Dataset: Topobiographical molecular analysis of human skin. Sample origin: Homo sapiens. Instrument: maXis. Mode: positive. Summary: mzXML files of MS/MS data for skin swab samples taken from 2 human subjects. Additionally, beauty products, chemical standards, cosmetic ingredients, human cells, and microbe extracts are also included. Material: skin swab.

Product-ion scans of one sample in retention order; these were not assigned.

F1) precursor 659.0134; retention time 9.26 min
++++ [above 50% of base peak] at m/z 173.1535 655.9984 656.5009.
+++ [15-50%] at m/z 115.1111 117.0910 231.1955 233.1753 269.7191 657.0007 657.5013.

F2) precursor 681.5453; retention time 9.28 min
++++ [above 50% of base peak] at m/z 678.5266 679.0297.
+++ [15-50%] at m/z 679.5304.
++ [4-15%] at m/z 117.0906 365.1344 677.4554 677.9535 678.4548 678.9567 680.0323.

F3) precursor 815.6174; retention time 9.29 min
++++ [above 50% of base peak] at m/z 812.0941 812.5933 813.0956.
+++ [15-50%] at m/z 813.5975.
++ [4-15%] at m/z 115.1114 173.1539 669.9649 811.1133 814.0978.
+ [below 4%] at m/z 429.2797.

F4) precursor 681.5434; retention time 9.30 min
++++ [above 50% of base peak] at m/z 678.5260 679.0275.
+++ [15-50%] at m/z 679.5291.
++ [4-15%] at m/z 173.1547 677.9540 678.4556 678.9594 680.0284.
+ [below 4%] at m/z 115.1117 670.5117.

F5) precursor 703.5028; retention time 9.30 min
++++ [above 50% of base peak] at m/z 669.4681 669.9661.
+++ [15-50%] at m/z 365.1337 670.4672.
++ [4-15%] at m/z 233.1762 670.9750 684.9639 685.4819 700.8879 700.9326.

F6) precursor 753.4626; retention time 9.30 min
++++ [above 50% of base peak] at m/z 669.4644 669.9676.
+++ [15-50%] at m/z 670.4683.
++ [4-15%] at m/z 670.9728 671.4708 674.9778 711.9730 713.0024 750.9396 751.5916.

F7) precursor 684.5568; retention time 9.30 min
++++ [above 50% of base peak] at m/z 681.0046 681.5038.
+++ [15-50%] at m/z 682.0073 682.5043.
++ [4-15%] at m/z 231.1960 655.9987 656.4997 658.4741 658.9735 683.0115.

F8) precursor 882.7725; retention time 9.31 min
++++ [above 50% of base peak] at m/z 145.1209.
+++ [15-50%] at m/z 217.1804 289.2367 361.2984 433.3531 669.4654 669.9680 670.4678 711.9564 865.6967.

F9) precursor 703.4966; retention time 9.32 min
++++ [above 50% of base peak] at m/z 669.4663 669.9722.
+++ [15-50%] at m/z 670.4678 670.9689 700.0286 700.5237.
++ [4-15%] at m/z 243.1897 365.1364 446.8397 701.2150.

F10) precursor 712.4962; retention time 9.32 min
++++ [above 50% of base peak] at m/z 669.4670 669.9694.
+++ [15-50%] at m/z 670.4656.
++ [4-15%] at m/z 141.1176 365.1319 670.9681 677.4601 677.9622 678.9598 687.9620.

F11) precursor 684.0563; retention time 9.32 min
++++ [above 50% of base peak] at m/z 681.0048 681.5056.
+++ [15-50%] at m/z 682.0058.
++ [4-15%] at m/z 115.1138 655.9960 656.4971 681.0922 681.2100 682.5074.
+ [below 4%] at m/z 365.1380.

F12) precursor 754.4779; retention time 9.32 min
++++ [above 50% of base peak] at m/z 669.4678 669.9692 670.4738.
++ [4-15%] at m/z 330.2350 444.7828 669.6669 669.8948 670.9627 711.9325 712.4559.

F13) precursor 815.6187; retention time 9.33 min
++++ [above 50% of base peak] at m/z 812.0936 812.5963 813.0991.
+++ [15-50%] at m/z 813.5983.
++ [4-15%] at m/z 115.1105 173.1538 243.1750 313.1981 814.0993.
+ [below 4%] at m/z 117.0906.

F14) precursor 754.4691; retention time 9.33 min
++++ [above 50% of base peak] at m/z 669.4664 669.9666.
+++ [15-50%] at m/z 670.4686 670.9694.
++ [4-15%] at m/z 129.0901 337.1005 362.2679 671.7625 751.5467 752.8886.

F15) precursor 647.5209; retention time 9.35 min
++++ [above 50% of base peak] at m/z 173.1527 231.1952.
+++ [15-50%] at m/z 115.1112 117.0913 175.1321 232.2046 233.1730 289.2372 291.2157.
++ [4-15%] at m/z 176.1350.

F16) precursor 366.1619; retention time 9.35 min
++++ [above 50% of base peak] at m/z 219.0775 243.0983 284.2861 285.9714 300.7903 312.1046.

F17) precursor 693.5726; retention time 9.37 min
++++ [above 50% of base peak] at m/z 173.1514 654.9409 685.5143 686.5204.
+++ [15-50%] at m/z 117.0909 245.1124 299.7498 371.2261 417.2954 685.0243.

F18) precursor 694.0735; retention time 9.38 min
++++ [above 50% of base peak] at m/z 115.1119 117.0912 173.1521 231.1946 298.7443 327.7597 685.0145 685.5192 686.0195.
+++ [15-50%] at m/z 174.1551.

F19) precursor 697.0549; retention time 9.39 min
++++ [above 50% of base peak] at m/z 693.5309 694.0327 694.5353.
+++ [15-50%] at m/z 173.1535 695.0375.
++ [4-15%] at m/z 115.1109 117.0911 231.1955 233.1736 685.5186.

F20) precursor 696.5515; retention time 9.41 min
++++ [above 50% of base peak] at m/z 693.5322 694.0331.
+++ [15-50%] at m/z 694.5358 695.0356.
++ [4-15%] at m/z 115.1121 117.0895 173.1531 231.1949 685.0143 687.9937.

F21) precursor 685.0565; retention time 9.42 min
++++ [above 50% of base peak] at m/z 117.0912 173.1541 231.1946 233.1758 269.7169 298.7400 356.7803 681.5067.
+++ [15-50%] at m/z 299.2435 683.5142.

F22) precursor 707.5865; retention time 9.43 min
++++ [above 50% of base peak] at m/z 365.1353.
+++ [15-50%] at m/z 173.1505 366.1422 703.9963 704.4958 705.0021.
++ [4-15%] at m/z 205.1063 692.6529 701.7555 705.4995.

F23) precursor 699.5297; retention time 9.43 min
++++ [above 50% of base peak] at m/z 696.0103 696.5114 697.0136.
+++ [15-50%] at m/z 697.5130.
++ [4-15%] at m/z 115.1129 173.1546 371.2448 687.9886 698.0126.
+ [below 4%] at m/z 231.1950.

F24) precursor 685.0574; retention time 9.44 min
++++ [above 50% of base peak] at m/z 115.1115 173.1527 231.1956 298.7418.
+++ [15-50%] at m/z 117.0906 233.1740 269.7193 289.2375 299.2425 327.7639.

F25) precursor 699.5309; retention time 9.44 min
++++ [above 50% of base peak] at m/z 696.0088 696.5114.
+++ [15-50%] at m/z 697.0125.
++ [4-15%] at m/z 173.1528 697.5161 698.0173.
+ [below 4%] at m/z 115.1105 117.0913 231.1969 695.5341.

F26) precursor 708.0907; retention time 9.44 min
++++ [above 50% of base peak] at m/z 365.1350 706.4711.
+++ [15-50%] at m/z 173.1530 366.1419 447.2907 539.7535 703.9967 704.4943 704.9984 705.5104.

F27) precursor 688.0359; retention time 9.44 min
++++ [above 50% of base peak] at m/z 685.0182 685.5203.
+++ [15-50%] at m/z 115.1109 117.0906 173.1537 231.1949 233.1730 269.7186 298.7414 686.0219.

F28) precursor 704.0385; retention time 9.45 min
++++ [above 50% of base peak] at m/z 365.1347 699.9860 700.4924.
+++ [15-50%] at m/z 115.1106 117.0910 173.1557 699.0452 700.5358 700.9984 701.5259.

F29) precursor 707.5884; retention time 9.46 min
++++ [above 50% of base peak] at m/z 365.1335 704.4968 705.0001.
+++ [15-50%] at m/z 115.1118 117.0902 173.1530 703.9964 705.4973 705.9973.
++ [4-15%] at m/z 699.0315.

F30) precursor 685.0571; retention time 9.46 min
++++ [above 50% of base peak] at m/z 173.1530 231.1947 269.7185 298.7398.
+++ [15-50%] at m/z 115.1115 117.0920 233.1765 299.2415 327.7585 443.8441.

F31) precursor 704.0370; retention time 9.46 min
++++ [above 50% of base peak] at m/z 365.1335 699.9904 700.4904.
+++ [15-50%] at m/z 115.1099 117.0882 173.1532 695.4835 695.9804 699.0403 702.1825.

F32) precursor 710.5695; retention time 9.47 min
++++ [above 50% of base peak] at m/z 707.5456 708.0488 708.5487.
+++ [15-50%] at m/z 709.0481.
++ [4-15%] at m/z 115.1123 365.1355 366.1360 706.9736 707.4738 707.9744.

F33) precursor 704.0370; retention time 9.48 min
++++ [above 50% of base peak] at m/z 365.1366 699.9941 700.4968.
+++ [15-50%] at m/z 115.1104 173.1510 366.1399 685.0204 695.9788 700.9969 702.1750.

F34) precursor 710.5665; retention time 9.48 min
++++ [above 50% of base peak] at m/z 707.5474 708.0480.
+++ [15-50%] at m/z 708.5507.
++ [4-15%] at m/z 117.0905 365.1373 699.5374 706.9728 707.4800 707.9792 709.0511.

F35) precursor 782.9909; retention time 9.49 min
++++ [above 50% of base peak] at m/z 698.4865 698.9886 699.4906.
+++ [15-50%] at m/z 699.9927.
++ [4-15%] at m/z 444.3505 697.4952 698.2095 700.5043 703.9927 781.0331.

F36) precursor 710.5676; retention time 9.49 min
++++ [above 50% of base peak] at m/z 707.5472 708.0488.
+++ [15-50%] at m/z 708.5510.
++ [4-15%] at m/z 173.1517 365.1340 699.5360 706.9731 707.4792 707.9806 709.0492.

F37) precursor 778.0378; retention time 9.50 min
++++ [above 50% of base peak] at m/z 698.4834 698.9913.
+++ [15-50%] at m/z 696.0113 699.4881.
++ [4-15%] at m/z 173.1548 694.5263 696.5107 697.0099 699.9893 775.5544.

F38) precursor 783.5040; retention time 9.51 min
++++ [above 50% of base peak] at m/z 698.4882 698.9905.
+++ [15-50%] at m/z 699.4899 699.9913.
++ [4-15%] at m/z 699.0621 700.4938 706.9752 781.1020.
+ [below 4%] at m/z 446.8321 698.3461.

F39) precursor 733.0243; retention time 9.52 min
++++ [above 50% of base peak] at m/z 698.4908 698.9899.
+++ [15-50%] at m/z 699.4887 699.9980.
++ [4-15%] at m/z 698.6340 700.5038 712.9833 729.5400 730.0208 730.5293.

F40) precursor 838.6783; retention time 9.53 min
++++ [above 50% of base peak] at m/z 115.1115 173.1556 698.4911 698.9894.
+++ [15-50%] at m/z 108.0861 117.0877 543.3865 741.4683 836.3036 836.7252.

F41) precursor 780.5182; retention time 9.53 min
++++ [above 50% of base peak] at m/z 698.4885 698.9909.
+++ [15-50%] at m/z 696.0099 699.4941.
++ [4-15%] at m/z 696.5117 699.9947 700.4872 777.4366 777.9601 778.0251.

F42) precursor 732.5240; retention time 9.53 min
++++ [above 50% of base peak] at m/z 698.4872 698.9886.
+++ [15-50%] at m/z 699.4921 699.9808.
++ [4-15%] at m/z 231.1944 339.7803 696.6310 729.6755 730.0482 730.5553.

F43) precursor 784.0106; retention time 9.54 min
++++ [above 50% of base peak] at m/z 698.4879 698.9891 699.4895.
+++ [15-50%] at m/z 699.9900.
++ [4-15%] at m/z 115.1110 699.1889 700.4864 706.4655 707.9852 782.4397.

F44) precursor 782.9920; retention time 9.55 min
++++ [above 50% of base peak] at m/z 698.4866 698.9870.
+++ [15-50%] at m/z 699.4945 699.9858.
++ [4-15%] at m/z 667.4203 700.4866 700.9935 706.4758 780.5391 781.0897.

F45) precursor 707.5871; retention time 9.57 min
++++ [above 50% of base peak] at m/z 703.9991 704.4962 704.9984.
+++ [15-50%] at m/z 173.1539 365.1355 705.4951 706.0001.
++ [4-15%] at m/z 115.1127 699.0365 699.5341.

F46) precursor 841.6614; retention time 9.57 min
++++ [above 50% of base peak] at m/z 173.1534 838.6303 839.1411 839.6368.
+++ [15-50%] at m/z 115.1137 371.2432 840.1384.
++ [4-15%] at m/z 117.0923 385.8085 698.4872.

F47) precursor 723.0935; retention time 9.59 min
++++ [above 50% of base peak] at m/z 173.1522 714.0377 720.5405 721.3192.
+++ [15-50%] at m/z 112.0929 117.0906 231.1917 233.1707 289.2385 490.0390.

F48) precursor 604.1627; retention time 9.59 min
++++ [above 50% of base peak] at m/z 598.1196.
+++ [15-50%] at m/z 173.1552 214.1558 233.1772 598.4600 598.7952 599.7697 600.1044 600.4424 600.4789.

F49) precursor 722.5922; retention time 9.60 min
++++ [above 50% of base peak] at m/z 115.1113 117.0914 173.1549 175.1331 231.1957 269.7152 714.0379 716.5133.
+++ [15-50%] at m/z 174.1589 720.0364.

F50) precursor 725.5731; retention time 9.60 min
++++ [above 50% of base peak] at m/z 722.5504 723.0511.
+++ [15-50%] at m/z 173.1531 723.5554 724.0569.
++ [4-15%] at m/z 233.1765 698.9921 714.0316 714.5357 715.0297.

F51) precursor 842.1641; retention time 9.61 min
++++ [above 50% of base peak] at m/z 838.6361 839.1384 839.6368.
+++ [15-50%] at m/z 173.1538 175.1311 840.1375 840.6405.
++ [4-15%] at m/z 117.0912 231.1936 233.1756.

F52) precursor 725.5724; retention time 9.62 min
++++ [above 50% of base peak] at m/z 722.5522 723.0544.
+++ [15-50%] at m/z 723.5556 724.0599.
++ [4-15%] at m/z 115.1120 117.0903 173.1525 231.1977 714.0333 714.5360.

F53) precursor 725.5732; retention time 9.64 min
++++ [above 50% of base peak] at m/z 722.5522 723.0546.
+++ [15-50%] at m/z 723.5532 724.0561.
++ [4-15%] at m/z 115.1122 117.0907 173.1537 231.1947 714.0433 714.5391.

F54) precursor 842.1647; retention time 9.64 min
++++ [above 50% of base peak] at m/z 838.6353 839.1391 839.6401.
+++ [15-50%] at m/z 115.1126 173.1536 840.1385.
++ [4-15%] at m/z 117.0908 231.1964 233.1758 840.6399.

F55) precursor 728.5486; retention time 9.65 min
++++ [above 50% of base peak] at m/z 725.0317 725.5320.
+++ [15-50%] at m/z 726.0342.
++ [4-15%] at m/z 173.1523 726.5375 727.0341.
+ [below 4%] at m/z 231.1923 243.1753 698.4833 716.5120.

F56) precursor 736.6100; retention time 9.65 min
++++ [above 50% of base peak] at m/z 733.0293 733.5197 734.0127 734.5198.
+++ [15-50%] at m/z 115.1133 118.0901 173.1509 233.1767 699.4712 733.6174.

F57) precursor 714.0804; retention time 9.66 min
++++ [above 50% of base peak] at m/z 115.1118 173.1527 233.1766.
+++ [15-50%] at m/z 117.0889 231.1986 269.7199 270.2191 291.2178 359.2618 385.8015.

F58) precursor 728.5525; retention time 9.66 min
++++ [above 50% of base peak] at m/z 725.0296 725.5325 726.0335.
+++ [15-50%] at m/z 726.5348.
++ [4-15%] at m/z 173.1537 727.0353.
+ [below 4%] at m/z 115.1125 174.1575 231.1947 717.5221.

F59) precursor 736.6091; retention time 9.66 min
++++ [above 50% of base peak] at m/z 733.0105 733.5184.
+++ [15-50%] at m/z 115.1096 117.0903 173.1533 734.0198 734.5205 734.6298 734.7589 735.0159.

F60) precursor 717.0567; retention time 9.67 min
++++ [above 50% of base peak] at m/z 173.1538 231.1959 714.0355 714.5398 715.0416.
+++ [15-50%] at m/z 115.1119 175.1335 233.1736 269.7209 715.5449.

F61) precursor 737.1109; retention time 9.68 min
++++ [above 50% of base peak] at m/z 733.0085 733.5168 734.0217 735.4955.
+++ [15-50%] at m/z 115.1136 117.0916 173.1539 233.1733 734.5194 735.0233.

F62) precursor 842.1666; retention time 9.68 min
++++ [above 50% of base peak] at m/z 838.6361 839.1390 839.6384.
+++ [15-50%] at m/z 115.1117 173.1529 840.1418.
++ [4-15%] at m/z 117.0902 175.1317 231.1958 840.6387.

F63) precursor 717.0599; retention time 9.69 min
++++ [above 50% of base peak] at m/z 173.1541 714.0383 714.5402.
+++ [15-50%] at m/z 115.1110 117.0910 231.1958 233.1754 298.7391 715.0405 715.5412.

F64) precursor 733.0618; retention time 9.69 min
++++ [above 50% of base peak] at m/z 173.1518 729.0167 729.5181.
+++ [15-50%] at m/z 115.1092 698.9896 709.9312 714.0449 728.5090 730.0218 730.5443.

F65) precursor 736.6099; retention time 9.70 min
++++ [above 50% of base peak] at m/z 733.0112 733.5187.
+++ [15-50%] at m/z 115.1117 175.1313 734.0203 734.5140.
++ [4-15%] at m/z 117.0913 173.1556 231.1896 735.0181.

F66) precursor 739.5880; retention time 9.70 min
++++ [above 50% of base peak] at m/z 736.5667 737.0688.
+++ [15-50%] at m/z 737.5696 738.0718.
++ [4-15%] at m/z 173.1537 233.1744 735.4978 735.9995 736.4949 737.0030.

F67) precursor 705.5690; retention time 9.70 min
++++ [above 50% of base peak] at m/z 173.1540 365.1357.
+++ [15-50%] at m/z 115.1119 117.0913 231.1970 233.1748 349.2518 366.1406.
++ [4-15%] at m/z 465.3445 702.8601.

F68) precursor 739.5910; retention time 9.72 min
++++ [above 50% of base peak] at m/z 736.5701 737.0699.
+++ [15-50%] at m/z 735.9917 737.5712 738.0701.
++ [4-15%] at m/z 173.1517 715.0295 735.4937 736.4987 736.9952.

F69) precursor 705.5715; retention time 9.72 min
++++ [above 50% of base peak] at m/z 365.1368.
+++ [15-50%] at m/z 115.1101 117.0927 173.1544 175.1331 231.1946 233.1724 289.2360 291.2230 703.4940.

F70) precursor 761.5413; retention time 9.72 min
++++ [above 50% of base peak] at m/z 727.5077.
+++ [15-50%] at m/z 728.0096 728.5145 729.0306.
++ [4-15%] at m/z 281.2501 729.0000 729.0157 741.9963 759.0722 759.5616.

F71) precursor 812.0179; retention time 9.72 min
++++ [above 50% of base peak] at m/z 727.5065 728.0082.
+++ [15-50%] at m/z 728.5103 729.0112.
++ [4-15%] at m/z 738.5027 788.4733 803.4326 808.6511 809.6294 810.1182.

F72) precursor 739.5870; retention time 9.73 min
++++ [above 50% of base peak] at m/z 736.5692 737.0702.
+++ [15-50%] at m/z 735.9946 737.5703 738.0742.
++ [4-15%] at m/z 117.0901 173.1547 735.4929 736.4993 737.0013.

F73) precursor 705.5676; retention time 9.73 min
++++ [above 50% of base peak] at m/z 173.1543 365.1352.
+++ [15-50%] at m/z 115.1119 117.0900 159.1379 175.1356 217.1806 231.1956 233.1740 289.2359.

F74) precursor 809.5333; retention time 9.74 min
++++ [above 50% of base peak] at m/z 727.5075 728.0092.
+++ [15-50%] at m/z 725.0256 725.5279 726.0716 728.5107 729.0088.
++ [4-15%] at m/z 115.1117 726.0308 726.5377.

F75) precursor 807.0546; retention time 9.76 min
++++ [above 50% of base peak] at m/z 727.5076 728.0106.
+++ [15-50%] at m/z 722.5531 723.0504 725.0374 725.5396 804.0695.
++ [4-15%] at m/z 728.5127 729.0147 804.5830.

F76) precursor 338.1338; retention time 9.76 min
++++ [above 50% of base peak] at m/z 107.9640 109.0990 143.0871 151.0979 226.9422 336.1977.

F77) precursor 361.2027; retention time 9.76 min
++++ [above 50% of base peak] at m/z 163.0748.
+++ [15-50%] at m/z 105.0347 164.0782.
++ [4-15%] at m/z 106.0355 219.9731 226.9577 257.2492.

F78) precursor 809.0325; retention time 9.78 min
++++ [above 50% of base peak] at m/z 727.5079 728.0135 728.5090.
+++ [15-50%] at m/z 117.0919 725.0303 725.5328 726.0244.
++ [4-15%] at m/z 173.1570 723.5490 726.5350.

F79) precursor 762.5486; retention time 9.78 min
++++ [above 50% of base peak] at m/z 727.5066 728.0093 728.5019.
++ [4-15%] at m/z 117.0919 631.9753 729.0131 729.5112 759.7608 760.5369 760.6616.

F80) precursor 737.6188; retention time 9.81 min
++++ [above 50% of base peak] at m/z 734.0193 735.4944 735.9949.
+++ [15-50%] at m/z 117.0918 173.1546 728.0579 733.5196 734.5224.
++ [4-15%] at m/z 115.1124 233.1774.

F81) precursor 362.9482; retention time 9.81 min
++++ [above 50% of base peak] at m/z 105.0326 226.9510.
+++ [15-50%] at m/z 107.9648 163.0739 164.0806 165.9206 207.9117 344.1619.
++ [4-15%] at m/z 347.3155.

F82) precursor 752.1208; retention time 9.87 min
++++ [above 50% of base peak] at m/z 115.1109 116.1131.
+++ [15-50%] at m/z 233.1722 264.2639 349.2672 546.6625 743.0801 743.5386 750.2401 750.5720.
